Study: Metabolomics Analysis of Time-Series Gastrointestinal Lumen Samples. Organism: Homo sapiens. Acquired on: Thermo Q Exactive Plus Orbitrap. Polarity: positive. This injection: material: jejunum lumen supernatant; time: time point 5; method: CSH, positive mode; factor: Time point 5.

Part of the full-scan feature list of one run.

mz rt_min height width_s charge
576.413 1.26 1.0e5 2 -
291.254 1.26 4.1e5 3 1
336.312 1.26 1.7e5 3 -
214.031 1.27 4.3e5 3 -
308.281 1.27 4.0e5 3 1
135.102 1.28 5.9e5 4 -
568.340 1.28 1.5e5 4 1
511.305 1.28 1.1e5 3 -
392.289 1.29 1.3e5 34 -
214.957 1.29 1.3e5 7 -
213.229 1.29 1.3e5 8 -
530.324 1.29 1.5e5 3 -
460.271 1.29 1.3e5 12 -
332.332 1.29 1.2e5 4 -
196.120 1.29 9.8e4 9 -
488.277 1.30 5.7e5 4 1
510.259 1.30 3.4e5 4 1
578.246 1.30 1.3e5 3 -
572.230 1.30 1.0e5 3 -
447.285 1.30 1.0e5 3 -
214.150 1.31 3.5e5 3 -
519.327 1.31 1.0e5 2 -
298.348 1.31 1.0e5 3 -
246.244 1.31 9.8e4 4 -
498.381 1.32 1.3e5 2 -
300.291 1.32 4.6e5 3 1
322.273 1.32 1.6e5 3 -
570.358 1.32 1.0e5 4 -
187.062 1.33 2.3e5 46 -
282.280 1.33 1.9e5 4 -
317.210 1.33 1.3e5 3 -
454.294 1.34 1.4e5 3 -
361.236 1.34 1.1e5 3 -
424.344 1.35 6.0e5 3 1
444.334 1.35 5.6e5 3 1
384.312 1.35 5.3e5 3 1
214.145 1.35 4.6e5 3 1
428.339 1.35 2.5e5 3 1
488.360 1.35 2.0e5 3 -
312.255 1.35 1.8e5 4 1
288.923 1.36 4.4e5 12 -
214.106 1.36 3.1e5 11 -
198.177 1.36 2.3e5 7 -
278.894 1.36 1.7e5 11 -
258.099 1.36 1.6e5 12 -
138.128 1.36 1.2e5 15 -
346.882 1.36 1.0e5 11 -
383.280 1.36 1.3e5 4 -
216.924 1.36 1.2e5 5 -
214.150 1.37 4.3e5 5 -
220.935 1.37 2.9e5 12 -
226.952 1.37 2.4e5 12 -
356.911 1.37 1.8e5 11 -
196.162 1.37 1.2e5 12 -
135.102 1.39 5.8e5 3 1
187.058 1.39 1.8e5 46 -
196.160 1.39 1.3e5 12 -
539.321 1.40 5.2e5 1 -
332.333 1.40 2.0e5 2 -
214.064 1.40 1.1e5 5 -
546.357 1.41 7.1e5 4 -
534.365 1.41 5.7e5 3 1
214.075 1.41 3.7e5 46 -
672.419 1.41 2.5e5 2 -
355.285 1.41 1.4e5 3 -
526.306 1.42 3.6e5 4 -
1045.645 1.42 2.9e5 4 -
799.984 1.42 2.2e5 5 -
1003.167 1.43 6.6e5 1 -
125.000 1.43 3.7e5 3 -
698.435 1.43 3.6e5 4 -
522.339 1.43 2.6e5 2 -
580.294 1.43 5.5e5 7 -
247.915 1.43 3.0e5 3 -
124.584 1.44 6.5e5 3 -
1509.491 1.44 5.9e5 3 2
767.495 1.44 5.7e5 2 -
1045.146 1.44 5.4e5 4 -
124.587 1.44 3.5e5 3 -
499.385 1.44 2.8e5 3 -
1292.308 1.44 2.3e5 3 -
1018.637 1.45 6.7e5 3 2
1002.666 1.45 6.2e5 2 -
214.147 1.45 5.3e5 6 -
135.102 1.46 7.1e5 3 -
1015.162 1.46 6.6e5 4 -
1044.643 1.46 6.1e5 2 -
599.442 1.46 5.9e5 5 -
800.487 1.46 5.3e5 5 -
1016.667 1.46 4.8e5 3 -
1047.652 1.46 4.8e5 4 1
949.630 1.46 4.7e5 3 -
214.035 1.46 4.6e5 2 -
129.578 1.46 3.1e5 6 -
129.581 1.46 2.3e5 6 -
1039.674 1.47 5.1e5 2 -
1081.647 1.47 4.4e5 4 -
540.379 1.48 3.2e5 3 -
581.299 1.48 1.6e5 3 -
510.276 1.49 3.3e5 2 -
554.395 1.49 3.2e5 2 -
476.276 1.49 2.4e5 3 -
508.341 1.49 2.1e5 2 -
302.306 1.49 1.8e5 3 -
480.310 1.51 2.2e5 4 1
125.108 1.51 1.4e5 6 -
196.179 1.51 1.4e5 6 -
716.269 1.51 1.2e5 2 -
534.366 1.51 4.3e5 3 1
539.321 1.51 3.8e5 3 1
178.123 1.51 1.4e5 6 -
305.249 1.51 1.0e5 2 -
343.333 1.51 9.9e4 2 -
135.102 1.53 6.5e5 12 -
200.193 1.53 1.3e5 5 -
278.894 1.54 1.4e5 6 -
213.229 1.54 1.0e5 7 -
220.935 1.54 2.3e5 5 -
601.337 1.54 1.6e5 3 -
141.139 1.54 1.2e5 6 -
198.197 1.54 1.1e5 4 -
214.958 1.54 1.0e5 5 -
226.952 1.55 2.4e5 4 -
187.062 1.55 2.2e5 8 -
196.181 1.55 1.4e5 5 -
583.326 1.55 1.4e5 3 -
352.247 1.56 1.3e5 2 -
425.216 1.56 1.1e5 2 -
214.068 1.56 1.0e5 5 -
170.118 1.56 1.0e5 2 -
158.035 1.56 1.0e5 3 -
375.323 1.57 6.3e5 3 1
698.435 1.57 4.0e5 3 1
448.292 1.57 2.3e5 2 -
703.391 1.57 2.1e5 4 1
403.234 1.57 1.7e5 2 -
167.155 1.57 1.3e5 7 -
411.323 1.57 1.1e5 8 -
180.160 1.57 1.2e5 8 -
332.332 1.58 7.0e5 4 1
198.177 1.58 2.5e5 8 1
742.284 1.58 1.4e5 2 -
670.286 1.58 1.2e5 5 -
722.507 1.58 9.9e4 3 -
139.123 1.59 4.6e5 5 -
1039.673 1.59 2.8e5 2 1
602.298 1.59 2.4e5 4 1
522.566 1.59 2.2e5 3 -
541.332 1.59 2.2e5 3 -
805.014 1.59 2.1e5 2 -
580.411 1.59 1.9e5 2 -
214.113 1.59 1.7e5 3 -
336.291 1.59 1.5e5 2 -
522.578 1.60 3.9e5 3 -
130.838 1.60 3.8e5 3 -
1043.709 1.60 3.6e5 2 1
606.311 1.60 3.5e5 3 1
566.395 1.60 2.1e5 2 -
380.260 1.60 1.7e5 4 -
628.292 1.60 1.0e5 4 -
634.454 1.60 4.5e5 3 -
130.841 1.60 2.9e5 4 -
680.315 1.60 2.0e5 5 -
678.481 1.60 1.7e5 3 -
184.074 1.60 1.3e5 3 -
136.082 1.60 1.2e5 3 -
574.433 1.61 1.9e5 3 -
541.833 1.61 1.7e5 2 -
347.200 1.61 1.5e5 5 -
530.407 1.62 7.2e5 4 1
139.123 1.62 5.8e5 24 -
400.345 1.62 4.7e5 3 -
488.387 1.62 2.1e5 4 -
674.297 1.62 1.5e5 4 -
384.312 1.63 7.1e5 4 -
214.035 1.63 4.7e5 2 -
396.349 1.63 3.4e5 3 -
340.286 1.63 3.4e5 3 -
291.233 1.63 2.4e5 5 -
165.092 1.63 6.4e5 3 -
507.331 1.63 2.6e5 3 -
236.168 1.63 2.4e5 6 -
382.333 1.63 2.3e5 1 -
524.274 1.63 1.9e5 3 -
304.182 1.63 1.7e5 5 -
197.168 1.63 1.4e5 23 -
125.592 1.63 1.3e5 3 -
415.343 1.63 1.1e5 4 -
412.343 1.63 1.0e5 4 -
470.385 1.64 7.5e5 4 1
463.304 1.64 7.2e5 3 1
391.226 1.64 5.5e5 4 1
261.222 1.64 5.5e5 3 -
528.427 1.64 4.4e5 4 1
410.364 1.64 4.0e5 4 -
730.545 1.64 3.9e5 2 -
428.338 1.64 3.8e5 3 -
757.580 1.64 3.1e5 2 -
548.373 1.64 3.0e5 3 -
526.316 1.64 2.3e5 5 -
